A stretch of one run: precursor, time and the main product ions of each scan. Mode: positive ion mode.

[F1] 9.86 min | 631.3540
abundant [over 33%] | 563.4987 564.5020
less abundant [8 to 33%] | 226.9490 565.5004
low abundance [up to 8%] | 135.0016 193.0244 248.0754 430.9192 437.2382 445.1215 457.1166 498.8978 505.4879 566.5048 566.8927 578.4792 595.3381 607.3868

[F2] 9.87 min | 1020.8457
abundant [over 33%] | 480.5474 481.5502
less abundant [8 to 33%] | 247.9689 430.9215 482.5542 563.4986
low abundance [up to 8%] | 197.9715 324.9332 355.2051 388.8552 411.8679 474.9356 477.1919 480.3634 484.3582 484.5656 670.4869 1008.4238

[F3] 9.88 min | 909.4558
abundant [over 33%] | 218.9215 226.9506 278.1278 296.2935 362.9265 563.5068 564.5021 663.3079 906.6922
less abundant [8 to 33%] | 367.2092 381.2213 459.2295 497.2579 566.7933 575.2769 662.2933 677.4615 905.9014

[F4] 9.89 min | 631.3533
abundant [over 33%] | 563.4987 564.5031
less abundant [8 to 33%] | 565.5007
low abundance [up to 8%] | 158.9638 218.9186 226.9485 265.9709 314.2007 362.9161 363.9294 429.3183 430.9106 495.2143 536.2043 567.9309 610.3774 628.4946 629.3466

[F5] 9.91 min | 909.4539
abundant [over 33%] | 158.9610 200.9510 226.9482 294.9319 346.9654 362.9230 362.9778 366.3485 367.2419 371.1588 371.2325 474.2472 486.9202 540.2984 563.4990 564.5012 606.2262 905.5483

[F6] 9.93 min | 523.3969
abundant [over 33%] | 111.1154 121.1036 149.1311 195.2234 214.1778 270.3094 289.2964 378.3946 455.4608 456.4585 473.4792 487.4840 491.4857 505.5005 506.5081 521.3304 521.5002
less abundant [8 to 33%] | 123.1135

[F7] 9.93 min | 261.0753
abundant [over 33%] | 99.0439 109.1045 174.0091 191.0612 228.1688 259.0746 259.1107 259.2764

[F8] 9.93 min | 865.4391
abundant [over 33%] | 172.1163 226.9538 265.9648 282.9178 288.9276 326.3343 327.9431 472.1185 487.2364 547.4335 563.5038 564.5035 838.4697 861.5474 862.6729 863.5272
less abundant [8 to 33%] | 329.0777 471.1071

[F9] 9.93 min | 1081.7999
abundant [over 33%] | 541.5200 542.5192
less abundant [8 to 33%] | 126.0677 135.1143 263.2715 302.1805 360.3702 373.3883 449.4193 455.4589 457.4621 474.4706 487.4894 505.4957 506.4947 523.5087 524.5076 543.5201

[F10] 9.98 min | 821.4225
abundant [over 33%] | 217.1089 294.9391 473.4414 540.8695 546.2421 563.4354 563.5040 564.5084 574.9486 593.8397 619.2108 625.3565 669.2314 682.5690 750.5440 785.4233 817.5916 819.4705

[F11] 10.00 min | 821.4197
abundant [over 33%] | 226.9345 278.9354 279.1548 284.9735 301.9211 336.9232 351.3271 430.9039 435.1609 504.3039 563.5026 564.5097 750.8876 805.6633 817.6400 819.4624 819.5411 819.6642

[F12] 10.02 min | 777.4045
abundant [over 33%] | 175.1292 186.1202 200.0070 232.9035 305.2080 306.9034 333.9672 422.9516 447.2870 450.9942 469.9232 494.5908 563.5020 636.8247 706.4353 757.8672 773.6126 775.5320

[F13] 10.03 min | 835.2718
abundant [over 33%] | 563.4953
less abundant [8 to 33%] | 158.9634 226.9556 227.9524 275.0338 288.9141 299.2472 301.2264 362.9298 370.8990 377.1414 560.4938 563.6768 564.5026 565.4991 566.8917 702.8616 730.9862

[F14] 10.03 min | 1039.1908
abundant [over 33%] | 563.4993 564.5019
less abundant [8 to 33%] | 226.9503 362.9209 498.9012 565.5122
low abundance [up to 8%] | 131.0678 160.0241 228.9601 397.2395 430.9130 499.8981 500.9220 559.1450 562.9017 647.9055 670.9055 936.5674

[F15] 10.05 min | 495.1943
abundant [over 33%] | 158.9669 210.1144 219.1371 226.9528 312.7077 362.9280 382.7391 383.7286 423.1771 426.9024 455.1225 466.4832 492.2929 492.5479
less abundant [8 to 33%] | 135.0020 292.9638 351.6967 430.9138

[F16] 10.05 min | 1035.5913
abundant [over 33%] | 563.5007
less abundant [8 to 33%] | 564.5046 565.5058
low abundance [up to 8%] | 226.9521 495.2936 566.5046

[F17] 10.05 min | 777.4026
abundant [over 33%] | 113.0686 158.9662 159.1394 238.2273 287.1615 305.1892 389.1781 424.8941 463.1239 502.8529 548.7758 564.5048 573.8760 643.8097 646.1345 773.4789 773.9993 775.5314

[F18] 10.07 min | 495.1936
abundant [over 33%] | 97.1039 123.1204 158.9715 226.9520 294.9416 362.8763 362.9276 427.1210 443.4522 471.7899 490.8330 492.5565
less abundant [8 to 33%] | 125.0979 137.0959 288.9228 395.1491 461.8963 492.3087

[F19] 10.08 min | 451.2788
abundant [over 33%] | 133.9844 158.9639 170.0500 181.9444 256.1718 270.3190 315.1870 371.0839 381.2976 389.1826 413.2622 433.4409 448.2854 449.2867

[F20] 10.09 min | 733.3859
abundant [over 33%] | 131.0704 133.0853 153.1002 175.9549 226.9446 265.9655 288.9216 329.2426 362.9306 395.8773 460.1444 563.4998 698.4256 699.4568 714.7604 730.4771 730.6008 731.5612

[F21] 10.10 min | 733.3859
abundant [over 33%] | 174.9609 216.9216 226.9542 236.1525 362.8683 362.9350 406.8363 430.9156 488.8681 624.8349 654.0858 664.4634 715.5046
less abundant [8 to 33%] | 282.3228 359.2119 441.1766 564.5051 729.6482

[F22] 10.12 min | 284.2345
abundant [over 33%] | 98.0956 136.1233 148.9328 156.9976 159.1142 196.9512 198.2240 201.0272 219.1752 247.2335 247.9788 266.2859

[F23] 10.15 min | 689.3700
abundant [over 33%] | 133.0919 148.1083 150.1255 158.9637 243.9404 247.1680 310.9261 324.0880 329.8454 421.9213 518.2939 563.4969 624.5213 686.5737 686.9595 687.3321 687.3939 687.5190

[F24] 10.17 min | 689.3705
abundant [over 33%] | 135.1083 150.1266 225.0414 226.9511 288.9142 338.9829 420.9038 423.2546 430.9081 433.9289 505.4218 544.8107 549.8481 567.8182 570.9379 654.7570 667.4467 687.5016

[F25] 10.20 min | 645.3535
abundant [over 33%] | 108.0844 161.0150 197.9718 199.0204 221.1121 226.9499 257.1594 430.9203 471.1042 473.0973 517.4149 540.4021 562.3872 613.4452 640.8081 642.5140 642.9389 643.4747

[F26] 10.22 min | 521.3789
abundant [over 33%] | 89.0638 111.1176 135.0274 166.0871 174.1510 203.1377 226.9481 254.2797 301.2958 312.0675 343.9696 453.1610 469.1130 518.3521 518.4575 519.4634 519.5569 519.8201

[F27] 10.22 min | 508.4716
abundant [over 33%] | 105.0723 133.0850 177.1683 196.9820 207.0964 226.9466 256.3083 270.3140 273.7847 284.2955 317.3417 349.9672 426.8119 471.0964 489.5192 505.2789 505.5474 506.5679

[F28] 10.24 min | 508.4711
abundant [over 33%] | 171.0659 226.9524 235.0496 261.9430 337.1242 371.1644 381.7974 440.1550 441.2974 445.7819 460.2332 471.0981 505.3531 506.2992 506.3395 506.5141 506.5567 506.8098

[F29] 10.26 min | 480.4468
abundant [over 33%] | 149.0248 153.1586 194.9621 256.2663 256.3029 300.1942 323.1815 411.1615 441.3001 446.2811 460.3261 477.2704
less abundant [8 to 33%] | 226.2517 243.0765 343.2162 349.3040 374.9258 444.3074

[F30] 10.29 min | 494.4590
abundant [over 33%] | 144.0766 158.9656 185.1356 226.9533 242.2820 270.3129 282.8535 320.8686 328.8836 348.3150 352.0987 359.1350 362.9268 435.2054 455.1409 471.7919 492.2924 492.5476

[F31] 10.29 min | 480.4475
abundant [over 33%] | 97.1024 169.1163 195.0617 221.2240 222.9084 225.2648 238.9150 241.1225 242.2951 257.3000 301.9134 307.9215 346.9237 421.2824 434.3175 437.2961 438.4955 478.3545

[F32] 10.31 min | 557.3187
abundant [over 33%] | 136.1114 158.9733 200.9571 218.9209 286.9078 287.9774 288.9237 356.9261 436.9594 479.4174 501.8524 520.3242 521.7960 525.8222 553.8861 554.3611 554.4946 554.8708

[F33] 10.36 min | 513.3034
abundant [over 33%] | 226.9485 243.9370 362.9218 471.1056 510.3377 510.8399 511.5574
less abundant [8 to 33%] | 107.9659 174.1083 279.1870 307.9736 371.1670 437.2375 448.0856 473.1007 492.6791 510.5549 510.8748

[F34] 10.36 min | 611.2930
abundant [over 33%] | 158.9605 215.1555 226.9501 243.1592 243.9922 255.2347 301.7161 352.9054 400.8995 443.9669 474.9282 531.5363 543.3929 544.9062 608.3756 609.2446 609.4257 611.2930

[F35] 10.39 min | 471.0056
abundant [over 33%] | 469.3865
less abundant [8 to 33%] | 172.1153 469.2562 469.2861
low abundance [up to 8%] | 116.0509 118.9754 129.9881 166.0918 200.9489 204.0856 265.9621 337.0614 341.2062 389.4167 428.2803 437.2966 466.4391 469.3315

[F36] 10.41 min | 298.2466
abundant [over 33%] | 98.0955 133.0826 185.8867 194.2153 213.0028 221.0765 231.0757 232.9763 233.2285 252.8724 258.2775 259.1673 296.1514

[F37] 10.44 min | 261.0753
abundant [over 33%] | 157.0150 187.0553 206.0551 219.1339 221.1150 248.1323 251.0152 258.2744 259.0766 259.1100

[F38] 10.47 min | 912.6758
abundant [over 33%] | 494.5666 495.5661
less abundant [8 to 33%] | 226.9537 460.2221 496.5738 534.2615 620.2997 649.2831 909.6503
low abundance [up to 8%] | 362.9199 497.5600 506.2662 535.2598 562.2996 589.2776 717.3720 872.3077 910.6725

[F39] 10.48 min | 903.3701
abundant [over 33%] | 226.9528 519.2399 520.2452 606.2826 607.2854
less abundant [8 to 33%] | 362.9258 460.2219 473.2340 492.2504 495.5706 505.2247 521.2527 547.2690 548.2776 549.2806 593.2776 594.2753 608.2849

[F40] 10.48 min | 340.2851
abundant [over 33%] | 186.2345 195.1096 226.8693 265.1024 272.9490 277.1504 298.3015 301.0748 326.1754 327.1943 338.1080 338.2471

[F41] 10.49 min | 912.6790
abundant [over 33%] | 494.5644 495.5658
less abundant [8 to 33%] | 460.2273 496.5744 533.2549 534.2570 620.2933
low abundance [up to 8%] | 226.9538 256.3019 430.9136 495.9785 506.2671 519.2367 605.9033 620.1030 862.5356 900.5594 910.6534

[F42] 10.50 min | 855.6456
abundant [over 33%] | 441.2969
less abundant [8 to 33%] | 200.9540 226.9510 270.9790 274.9252 291.1580 325.0644 336.8321 339.0307 366.0556 379.9196 431.9462 494.5702 518.5794 719.8599 739.7183 852.0435 853.5933

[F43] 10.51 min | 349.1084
abundant [over 33%] | 142.0849 212.1445 272.9823 314.7525 347.1463 347.1700 347.1960 347.2479 347.2961 349.1093

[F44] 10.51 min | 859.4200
abundant [over 33%] | 441.2996
less abundant [8 to 33%] | 226.9501 442.3025
low abundance [up to 8%] | 242.9317 315.1537 355.3078 362.9218 430.9129 443.2994 461.0284 472.7759 480.5573 495.5644 551.3295 583.8798 634.8941 719.8395 787.6240

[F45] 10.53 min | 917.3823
abundant [over 33%] | 494.5662 495.5686
less abundant [8 to 33%] | 226.9518 460.2301 461.2218 496.5746 497.5690 506.2699 508.3036 533.2504 534.2596 535.2656 548.2762 562.2921 607.2953 620.2941 649.2961 900.5656

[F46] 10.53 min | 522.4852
abundant [over 33%] | 129.9858 141.1636 161.0229 184.9794 185.8954 186.8870 226.9524 228.0942 260.8848 268.3007 271.3178 336.9348 357.1523 443.3079 520.3716 520.4523 520.5704 522.4877

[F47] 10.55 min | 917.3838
abundant [over 33%] | 494.5660 495.5702
less abundant [8 to 33%] | 226.9543 496.5718 506.2660 533.2539 534.2610 620.3001
low abundance [up to 8%] | 460.2263 461.2307 507.2684 535.2670 548.2769 562.2966 607.2866 608.2936 649.3013 915.5602

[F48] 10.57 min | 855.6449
abundant [over 33%] | 441.2975
less abundant [8 to 33%] | 226.9515 442.3028
low abundance [up to 8%] | 158.9618 216.9245 299.2476 310.8840 315.1577 362.9204 364.9296 381.3117 397.2718 439.2989 443.3072 482.3240 495.5689 719.8434 853.5816

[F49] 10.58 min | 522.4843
abundant [over 33%] | 194.9343 207.1449 270.3162 270.9829 310.3470 320.8606 388.8519 388.9461 436.1369 439.8018 441.2987 442.2968 455.2829 519.4443 519.4752 520.4612 520.5833 522.4916

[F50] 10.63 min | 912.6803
abundant [over 33%] | 494.5649 495.5681
low abundance [up to 8%] | 350.3055 351.3060 460.2214 496.5719 506.2616 533.2543 534.2603 546.3726 620.2976 894.5557 895.5537

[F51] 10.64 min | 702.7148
abundant [over 33%] | 158.9637 226.9519 430.9135
less abundant [8 to 33%] | 135.0107 149.0246 209.0362 225.0557 285.0701 321.8731 344.1936 362.8517 362.9254 382.2357 431.9123 566.8903 644.9238 698.9796 699.4942

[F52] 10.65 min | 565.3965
abundant [over 33%] | 563.5002
less abundant [8 to 33%] | 158.9646 226.9515 362.9264 430.9156
low abundance [up to 8%] | 90.9780 202.0833 332.8401 443.1878 494.1561 494.5632 515.8622 532.3677 541.4191 561.8080 562.3939 562.8155 563.2912

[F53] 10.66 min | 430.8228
abundant [over 33%] | 226.9513
less abundant [8 to 33%] | 158.9632 227.9507 311.2927 429.3137
low abundance [up to 8%] | 136.0742 166.0917 184.9245 245.0567 265.9545 294.9388 322.0517 362.9264 390.3791 404.3220 408.2771 415.2550 416.2613

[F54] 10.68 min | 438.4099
abundant [over 33%] | 214.2564 223.1674 242.9310 243.2754 284.2918 288.8058 315.1544 322.8635 324.8690 335.0736 369.1457 371.1545 372.1630 373.1559 375.1729 399.2052 435.2950 436.3156

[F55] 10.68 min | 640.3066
abundant [over 33%] | 226.9515 283.2563 294.9435 300.9674 362.9280 379.9242 406.1897 471.1072 505.9182 534.3726 561.4882 569.3221 595.3827 600.3654 637.3066 637.9677 638.6085 638.6638

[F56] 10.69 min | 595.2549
abundant [over 33%] | 155.0338 173.0798 185.1306 188.1046 226.9470 252.8745 254.2889 271.8156 331.1764 346.7984 367.1449 441.2986 442.3177 459.9383 480.8178 525.3029 529.3746 577.4993

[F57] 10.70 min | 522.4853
abundant [over 33%] | 122.0955 184.8909 242.2803 243.1205 252.8695 268.3003 270.3151 320.8642 353.2621 441.1637 454.1570 488.8721 519.3067 519.3408 519.4685 519.8371 520.3754 520.5840

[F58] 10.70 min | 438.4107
abundant [over 33%] | 158.0191 167.0322 173.0759 212.2340 214.2523 231.0941 270.9766 273.0114 293.1068 300.9724 303.0773 315.1617 323.1499 371.1721 372.1689 372.9717 402.7561 435.2806

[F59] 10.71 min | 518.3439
abundant [over 33%] | 107.9498 126.0678 131.0109 189.0202 226.9554 241.2716 243.9443 257.9836 330.8472 381.2921 441.3000 484.2936 515.2537 516.2119 516.2801 516.4470 516.5425 518.3382

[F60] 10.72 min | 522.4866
abundant [over 33%] | 183.1402 184.8929 193.0410 241.2742 270.3145 279.1244 282.3220 320.8620 385.1753 406.8512 441.2939 464.5097 503.3383 505.5373 519.8342 520.3290 520.4550 520.5829

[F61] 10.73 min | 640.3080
abundant [over 33%] | 226.9485 283.2665 311.2893 441.3025 507.1314 637.9605
less abundant [8 to 33%] | 133.0985 155.1129 216.9239 233.1128 255.2638 425.4512 490.1788 576.9297 577.4938 609.8565 637.6425 638.6660

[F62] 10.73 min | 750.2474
abundant [over 33%] | 709.3771 710.3801 711.3768
less abundant [8 to 33%] | 136.0093 158.9634 175.1131 175.9526 214.1368 226.9518 331.2253 382.0728 430.9280 441.2973 442.3061 477.9590 582.4200 694.3489 712.3883

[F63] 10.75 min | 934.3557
abundant [over 33%] | 226.9490 362.9341 430.9111 441.3028 494.5661 504.2381 518.4548 585.2537 587.2470 651.2639 652.2599 689.4460 832.3313 898.5703 899.5793 930.5165
less abundant [8 to 33%] | 522.6016 556.2381

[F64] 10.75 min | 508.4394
abundant [over 33%] | 441.2968 442.2989
less abundant [8 to 33%] | 127.0369 150.1298 199.0931 199.9533 226.9509 257.3219 259.1190 306.2271 333.7123 371.1605 439.1465 471.0979 505.3360 506.4353 506.5557 506.8178

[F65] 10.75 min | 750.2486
abundant [over 33%] | 709.3754 710.3830 711.3790
less abundant [8 to 33%] | 136.0070 209.1026 226.9536 252.9734 265.9644 319.2582 333.1672 416.7815 420.8378 494.5526 523.2336 653.3004 693.3402 709.7971 712.3886

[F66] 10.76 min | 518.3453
abundant [over 33%] | 113.9418 158.9658 162.0517 184.8881 226.9484 244.9853 262.1325 302.2078 341.6880 362.9255 366.9730 374.0475 381.2961 441.2978 453.2973 477.3118 515.3714 516.5043

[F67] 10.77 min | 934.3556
abundant [over 33%] | 158.9634 226.9518 227.9533 321.8594 339.1461 441.2956 519.4658 585.2510 586.2559 595.2494 651.2634 652.2693 898.5617 899.5677 912.5226 919.5848 930.5052 931.5867

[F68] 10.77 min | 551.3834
abundant [over 33%] | 130.1592 158.9640 177.1151 226.9499 265.9568 284.3253 296.3418 389.8609 457.2321 467.1705 481.2532 481.2888 508.5453 509.5572 518.3475 548.5907 549.3261 549.3831

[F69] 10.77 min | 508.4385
abundant [over 33%] | 441.2979
less abundant [8 to 33%] | 171.0657 172.1162 217.0795 226.9504 256.2595 257.2678 270.3131 285.3134 320.8606 372.9059 404.8070 442.2982 449.2629 499.3552 505.3856 505.8241 506.5613

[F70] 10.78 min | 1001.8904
abundant [over 33%] | 494.5642 495.5701
less abundant [8 to 33%] | 226.9550 362.9301 496.5756 634.8793
low abundance [up to 8%] | 158.9684 227.9673 360.9142 379.9211 418.9501 430.9118 441.3065 490.9594 524.8285 587.5084 658.8824 863.7463

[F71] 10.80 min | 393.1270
abundant [over 33%] | 123.9448 132.0192 149.0173 158.9618 166.0865 226.9461 231.0933 269.9480 279.1639 316.8976 323.1591 326.0278 355.1523 390.1705 390.2747 391.1965 391.2581 391.3271

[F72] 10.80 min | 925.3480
abundant [over 33%] | 494.5642 495.5672
less abundant [8 to 33%] | 226.9501 243.9447 441.2918 481.1963 496.5729 509.2706 555.2366 628.2438 910.5018 921.9976
low abundance [up to 8%] | 320.8634 362.9191 510.5585 556.2374 597.2338 907.5308

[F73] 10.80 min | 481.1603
abundant [over 33%] | 441.2962 442.3033
less abundant [8 to 33%] | 133.0891 276.1530 413.0355 439.8633 441.3671 443.3061 477.2929 479.2387 479.3187 479.4561
low abundance [up to 8%] | 189.0086 197.1126 281.1224 325.3347 343.2195 411.2135

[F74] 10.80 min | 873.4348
abundant [over 33%] | 441.2969 455.3114 456.3167
less abundant [8 to 33%] | 158.9671 226.9498 258.1298 265.9608 362.9275 430.9144 441.3838 442.3004 455.4116 457.2788 459.3077 494.5619 524.1984 599.8910 605.9305

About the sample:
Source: Cyanobacteria
Acquired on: maXis
Preparation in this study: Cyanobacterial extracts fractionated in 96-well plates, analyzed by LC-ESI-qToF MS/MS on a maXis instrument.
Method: LC-ESI-qToF MS/MS, maXis
Title: Cyanobacteria
